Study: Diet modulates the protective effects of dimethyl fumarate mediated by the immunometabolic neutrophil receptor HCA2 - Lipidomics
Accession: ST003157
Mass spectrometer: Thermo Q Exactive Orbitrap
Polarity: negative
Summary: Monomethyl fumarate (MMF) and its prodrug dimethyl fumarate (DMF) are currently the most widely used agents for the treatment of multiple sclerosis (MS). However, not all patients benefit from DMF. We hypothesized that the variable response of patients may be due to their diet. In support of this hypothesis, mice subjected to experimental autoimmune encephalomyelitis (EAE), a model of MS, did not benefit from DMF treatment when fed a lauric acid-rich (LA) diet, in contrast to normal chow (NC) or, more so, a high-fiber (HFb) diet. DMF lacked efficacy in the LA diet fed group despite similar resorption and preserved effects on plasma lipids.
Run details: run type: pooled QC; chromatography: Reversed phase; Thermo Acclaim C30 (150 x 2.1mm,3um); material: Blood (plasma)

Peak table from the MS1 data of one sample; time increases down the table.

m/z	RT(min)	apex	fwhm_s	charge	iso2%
1719.157	9.69	3.3e5	27	1	-
1842.117	9.69	3.3e5	21	1	54
1805.102	9.69	3.2e5	14	1	52
1743.166	9.69	2.5e5	23	-	-
730.541	9.69	2.1e5	17	-	-
1829.101	9.69	2.0e5	17	1	-
967.554	9.69	1.8e5	23	-	-
1631.198	9.69	1.7e5	17	1	-
1873.090	9.69	1.7e5	14	-	-
1931.058	9.69	1.6e5	14	-	-
2650.670	9.69	1.4e5	20	-	-
1730.157	9.69	1.4e5	20	-	-
1832.112	9.69	1.3e5	26	1	-
1700.195	9.69	1.1e5	20	-	-
1035.542	9.69	9.3e4	20	-	-
1841.119	9.69	9.2e4	26	-	-
772.531	9.76	2.9e5	13	-	-
1157.501	9.76	2.8e5	13	1	-
1056.540	9.76	2.4e5	26	1	-
1786.144	9.76	1.8e5	29	1	-
1910.103	9.76	1.5e5	20	1	80
819.581	9.76	1.3e5	17	-	-
1225.489	9.76	1.2e5	13	-	-
1855.129	9.76	1.1e5	13	1	-
1900.099	9.76	1.0e5	13	-	-
1811.154	9.76	9.1e4	26	-	-
936.591	9.76	7.5e4	32	-	-
782.535	9.80	3.6e5	16	1	-
1014.570	9.80	2.4e5	16	1	-
1137.543	9.80	1.8e5	43	1	-
1749.123	9.80	1.7e5	12	1	-
1713.110	9.80	1.2e5	16	-	-
1683.150	9.80	1.1e5	12	-	-
1816.114	9.80	9.7e4	16	1	-
1853.134	9.80	8.8e4	16	-	-
1725.117	9.80	7.6e4	12	-	-
1943.084	9.80	7.5e4	12	-	-
780.556	9.86	3.2e5	15	1	-
919.618	9.86	2.6e5	15	1	23
791.609	9.86	2.4e5	12	1	-
